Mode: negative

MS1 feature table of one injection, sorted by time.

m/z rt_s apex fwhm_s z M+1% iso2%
114.936 591 1.0e1 5 - - -
168.986 591 8.1e0 3 - - -
119.908 591 4.1e0 4 - - -
391.786 591 2.0e0 5 - - -
505.683 591 2.0e0 3 - - -
125.929 592 1.3e1 5 - - -
606.592 592 2.0e0 2 - - -
206.973 593 2.0e1 12 - - -
160.842 593 1.6e1 5 - - -
160.920 593 5.4e0 3 - - -
127.935 593 5.1e0 5 - - -
158.938 593 3.0e0 2 - - -
134.986 593 9.1e0 5 - - -
128.919 593 5.1e0 6 - - -
134.897 594 1.8e1 3 - - -
103.921 594 1.5e1 13 - - -
158.910 594 3.4e0 4 - - -
104.929 595 7.1e0 3 - - -
197.809 595 2.3e1 13 - - -
129.867 595 6.1e0 5 - - -
123.899 595 3.3e0 4 - - -
101.931 596 5.8e0 5 - - -
150.918 596 5.1e0 8 - - -
693.568 596 2.0e0 4 - - -
162.843 596 2.2e1 16 - - -
178.979 596 1.2e1 8 - - -
162.845 597 1.8e1 4 - - -
124.888 597 5.1e0 5 - - -
253.845 597 2.0e0 5 - - -
160.848 598 2.8e1 7 - - -
173.872 598 1.5e1 8 - - -
144.928 598 1.2e1 5 - - -
145.929 598 1.0e1 10 - - -
126.878 598 3.0e0 4 - - -
255.846 598 2.0e0 5 - - -
135.902 598 8.1e0 4 - - -
189.865 598 5.1e0 4 - - -
128.930 598 3.0e0 5 - - -
146.940 599 1.4e1 8 - - -
134.992 599 9.1e0 6 - - -
